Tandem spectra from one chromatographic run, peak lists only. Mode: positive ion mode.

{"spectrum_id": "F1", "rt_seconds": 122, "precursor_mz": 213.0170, "mzs": [213.0170, 204.0113, 205.0100, 203.0116, 199.9643, 87.1047, 197.9677, 211.0279, 118.0414, 170.9625, 124.0869, 168.9635], "intensities": [1000, 281, 190, 177, 110, 99, 95, 94, 89, 80, 62, 60]}

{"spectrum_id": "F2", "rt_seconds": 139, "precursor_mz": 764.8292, "mzs": [393.9084, 391.9102, 395.9069, 337.9574, 339.9554, 394.9104, 392.9127], "intensities": [1000, 379, 334, 167, 115, 77, 47]}

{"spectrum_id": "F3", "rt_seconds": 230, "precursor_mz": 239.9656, "mzs": [114.0667, 130.0654, 159.0923, 132.0809], "intensities": [1000, 289, 47, 43]}

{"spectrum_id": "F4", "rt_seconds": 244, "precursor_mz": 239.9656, "mzs": [114.0665, 130.0655], "intensities": [1000, 263]}

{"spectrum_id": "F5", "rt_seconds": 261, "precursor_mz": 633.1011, "mzs": [316.0544, 318.0524, 258.9785, 256.9806, 214.9706, 216.9679, 319.0560, 317.0576, 633.0991, 210.9750, 212.9731, 631.0996, 178.0617, 257.9838, 238.9707, 240.9697, 259.9823], "intensities": [1000, 906, 335, 317, 162, 141, 131, 129, 110, 61, 58, 53, 41, 35, 33, 32, 27]}

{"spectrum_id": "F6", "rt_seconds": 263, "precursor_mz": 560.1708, "mzs": [318.0522, 316.0541, 258.9784, 256.9808, 216.9682, 214.9699, 317.0573, 319.0557, 210.9753, 212.9736, 240.9701, 178.0621, 257.9837, 238.9694, 557.0438, 259.9824], "intensities": [1000, 960, 302, 247, 206, 190, 160, 146, 65, 51, 44, 43, 33, 29, 27, 27]}

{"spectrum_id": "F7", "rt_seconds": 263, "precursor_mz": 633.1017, "mzs": [316.0545, 318.0525, 256.9807, 258.9792, 317.0576, 214.9703, 216.9683, 319.0564, 633.0983, 210.9750, 212.9736, 631.1015, 259.9823, 257.9850, 238.9703, 178.0620, 240.9677], "intensities": [1000, 972, 343, 331, 153, 149, 144, 122, 112, 59, 56, 55, 34, 34, 32, 30, 29]}

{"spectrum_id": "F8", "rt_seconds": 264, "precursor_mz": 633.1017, "mzs": [316.0543, 318.0524, 258.9787, 256.9808, 214.9702, 216.9682, 317.0574, 319.0560, 633.0997, 212.9733, 210.9755, 631.1003, 257.9841, 238.9704, 178.0621, 259.9814, 240.9677], "intensities": [1000, 948, 340, 328, 149, 145, 137, 126, 118, 60, 60, 52, 43, 33, 32, 32, 29]}

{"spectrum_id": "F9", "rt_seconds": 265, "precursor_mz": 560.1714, "mzs": [316.0543, 318.0526, 256.9810, 258.9789, 214.9704, 216.9680, 317.0576, 319.0562, 212.9727, 210.9747, 178.0622, 240.9683, 257.9854, 238.9713, 259.9826, 217.9717], "intensities": [1000, 889, 285, 283, 206, 198, 137, 135, 67, 66, 39, 36, 35, 34, 30, 23]}

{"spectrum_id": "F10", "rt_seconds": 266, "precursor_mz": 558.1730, "mzs": [316.0540, 318.0521, 256.9809, 258.9786, 214.9702, 216.9679, 317.0576, 319.0563, 210.9746, 178.0623, 212.9725, 257.9849, 240.9695, 238.9699, 215.9732], "intensities": [1000, 879, 279, 251, 203, 156, 139, 88, 74, 57, 47, 35, 29, 28, 20]}

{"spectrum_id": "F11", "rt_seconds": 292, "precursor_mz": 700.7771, "mzs": [361.8822, 359.8842, 363.8808, 240.9736, 362.8849, 242.9713, 241.9635, 364.8828, 367.8798, 360.8871, 239.9651, 368.8784, 529.3206, 225.9502, 227.9478, 379.8924, 528.3234], "intensities": [1000, 408, 342, 103, 87, 87, 53, 39, 36, 36, 34, 32, 32, 31, 29, 27, 27]}

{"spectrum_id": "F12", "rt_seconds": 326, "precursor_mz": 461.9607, "mzs": [110.0714, 461.9588, 459.9613, 111.0748, 98.0718], "intensities": [1000, 426, 195, 64, 32]}

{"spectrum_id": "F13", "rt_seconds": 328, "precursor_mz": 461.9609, "mzs": [110.0715, 461.9597, 459.9625, 111.0744, 98.0718, 127.0986, 153.0770], "intensities": [1000, 451, 166, 56, 27, 23, 23]}

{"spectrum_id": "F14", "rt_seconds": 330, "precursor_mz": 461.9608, "mzs": [110.0715, 461.9600, 459.9616, 111.0741, 98.0715], "intensities": [1000, 421, 178, 51, 40]}

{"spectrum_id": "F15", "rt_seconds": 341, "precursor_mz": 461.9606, "mzs": [110.0715, 461.9590, 459.9611, 111.0742, 98.0716, 127.0981], "intensities": [1000, 427, 174, 69, 42, 22]}

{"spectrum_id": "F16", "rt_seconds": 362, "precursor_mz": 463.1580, "mzs": [463.1578, 110.0716, 245.0717, 338.1428, 445.1461, 246.0799, 450.2546, 433.2272, 244.0636, 213.1273, 121.1014, 185.1333, 431.2104], "intensities": [1000, 111, 107, 99, 97, 93, 82, 71, 68, 47, 46, 46, 43]}

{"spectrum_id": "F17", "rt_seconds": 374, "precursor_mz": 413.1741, "mzs": [413.1736, 395.1636, 338.1431, 130.0651, 200.9735, 198.9750, 245.0708, 246.0784, 121.1013, 244.0638, 185.1323, 152.0350, 397.0309, 194.0805, 395.0352, 288.1592, 126.0657, 213.1261], "intensities": [1000, 95, 77, 74, 68, 66, 64, 61, 59, 54, 53, 53, 48, 46, 44, 38, 37, 36]}

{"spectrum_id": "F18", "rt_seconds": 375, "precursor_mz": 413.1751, "mzs": [413.1738, 395.1634, 245.0711, 338.1423, 246.0789, 288.1593, 244.0637, 121.1011, 130.0649, 213.1277, 198.9748, 194.0807, 200.9731, 126.0665, 231.1374, 185.1329, 152.0345, 395.0334, 137.0595, 396.1661, 143.0848, 397.0310, 242.1544, 95.0851, 296.1324, 396.0228, 145.1001, 203.1433, 93.0703, 137.1328, 161.1319, 163.0986, 148.0741, 157.1020], "intensities": [1000, 79, 70, 64, 56, 46, 43, 43, 38, 38, 36, 32, 31, 30, 30, 28, 27, 26, 26, 25, 24, 24, 24, 24, 23, 23, 23, 23, 23, 23, 22, 21, 21, 21]}

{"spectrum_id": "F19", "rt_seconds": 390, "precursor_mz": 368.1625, "mzs": [256.1694, 368.1617, 257.1727, 340.2143, 161.0839, 162.0911, 241.1443, 244.1684, 185.1323, 164.1066, 325.1909, 171.1168, 105.0699, 150.0910], "intensities": [1000, 268, 187, 74, 62, 58, 45, 42, 40, 39, 35, 34, 33, 32]}

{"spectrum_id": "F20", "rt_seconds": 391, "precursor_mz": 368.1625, "mzs": [256.1699, 368.1619, 257.1730, 340.2131, 162.0914, 171.1166, 161.0845, 150.0913, 164.1063, 185.1316, 105.0703, 366.2119, 325.1919], "intensities": [1000, 268, 184, 73, 64, 52, 51, 46, 39, 39, 34, 31, 30]}

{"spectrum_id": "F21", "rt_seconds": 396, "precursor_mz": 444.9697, "mzs": [110.0715, 444.9701, 442.9720, 237.9628, 239.9606, 111.0744, 98.0718, 127.0981, 318.8791], "intensities": [1000, 326, 140, 63, 61, 51, 29, 24, 23]}

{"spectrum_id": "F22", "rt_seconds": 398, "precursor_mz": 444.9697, "mzs": [110.0714, 444.9696, 442.9715, 237.9626, 239.9605, 111.0744, 98.0715, 127.0980, 318.8791], "intensities": [1000, 321, 133, 62, 59, 53, 30, 24, 23]}

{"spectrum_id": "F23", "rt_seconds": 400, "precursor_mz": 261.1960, "mzs": [261.1962, 111.0448, 244.1707, 259.1195, 110.0482, 143.0599, 136.0751, 199.0981, 150.0912, 125.0699, 231.1398], "intensities": [1000, 90, 84, 82, 78, 65, 64, 64, 58, 50, 46]}

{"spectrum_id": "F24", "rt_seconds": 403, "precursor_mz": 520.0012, "mzs": [122.0718, 124.0511, 487.9767, 489.9692, 485.9798, 123.0747, 520.0045, 488.9789, 80.0503, 165.0777], "intensities": [1000, 228, 161, 102, 71, 55, 44, 32, 28, 23]}

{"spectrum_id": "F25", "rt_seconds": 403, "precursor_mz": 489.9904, "mzs": [122.0719, 124.0875, 489.9931, 124.0512, 110.0720, 487.9953, 141.1140, 167.0936, 96.0565, 456.9694, 97.0642, 123.0752, 458.9574, 125.0892, 237.9636, 278.8857, 318.8806, 239.9620, 125.0543, 112.0518, 139.0988, 98.0715, 80.0505, 454.9743, 460.9536, 127.0984, 457.9733], "intensities": [1000, 840, 682, 666, 359, 309, 165, 164, 140, 106, 96, 78, 74, 54, 50, 43, 42, 39, 36, 31, 31, 30, 30, 26, 26, 24, 22]}

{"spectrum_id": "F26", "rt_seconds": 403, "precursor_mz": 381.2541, "mzs": [381.2554, 379.2722, 302.2131, 131.1302, 161.1335, 230.1554, 367.9181, 114.1032, 369.9146, 303.2169, 203.1434, 231.1403, 139.0750, 166.0876, 212.1445, 93.0705, 138.0922, 121.1031], "intensities": [1000, 419, 281, 182, 136, 135, 120, 83, 78, 63, 62, 61, 53, 47, 47, 46, 46, 40]}

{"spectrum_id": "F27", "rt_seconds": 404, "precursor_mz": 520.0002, "mzs": [122.0716, 124.0510, 487.9752, 489.9642, 485.9791, 123.0747, 520.0028, 488.9782, 110.0719, 80.0502, 165.0779], "intensities": [1000, 320, 163, 95, 79, 58, 46, 31, 24, 23, 21]}

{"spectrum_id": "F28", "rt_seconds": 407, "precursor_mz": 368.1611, "mzs": [256.1694, 368.1614, 257.1729, 161.0842, 162.0912, 241.1459, 171.1171, 164.1066, 185.1320, 105.0703, 150.0914, 188.1070, 278.8837, 258.1825, 338.1426, 126.0221, 226.1224], "intensities": [1000, 276, 183, 56, 54, 42, 36, 34, 34, 34, 32, 25, 25, 23, 22, 22, 21]}

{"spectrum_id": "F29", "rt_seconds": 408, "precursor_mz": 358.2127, "mzs": [324.2069, 343.2491, 284.2008, 325.2103, 230.1538, 326.2213, 213.1273, 95.0606, 242.1534, 185.1329, 283.2166, 216.1134, 306.1960, 112.0873, 231.1556, 356.1526, 114.1026, 231.1385, 281.2006, 344.2517, 358.2148], "intensities": [1000, 302, 232, 229, 211, 126, 97, 96, 80, 39, 36, 34, 32, 29, 23, 22, 21, 20, 20, 20, 20]}

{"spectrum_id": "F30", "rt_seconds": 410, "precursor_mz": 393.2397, "mzs": [359.2324, 230.1537, 360.2359, 84.0811, 313.2275, 314.2117, 295.2166, 373.2488, 360.1236, 231.1571, 361.2352, 391.2674, 296.2197, 198.9753, 126.0664], "intensities": [1000, 283, 231, 229, 159, 87, 73, 58, 40, 39, 38, 29, 23, 23, 20]}

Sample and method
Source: Verongula (sponge)
Study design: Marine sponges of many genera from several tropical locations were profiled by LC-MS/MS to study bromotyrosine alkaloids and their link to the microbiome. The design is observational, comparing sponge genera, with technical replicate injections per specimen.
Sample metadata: method: C18 reversed phase, positive ESI, Bruker ImpactII Qq-TOF; extract: dichloromethane-methanol (1:1); material: frozen sponge tissue
Data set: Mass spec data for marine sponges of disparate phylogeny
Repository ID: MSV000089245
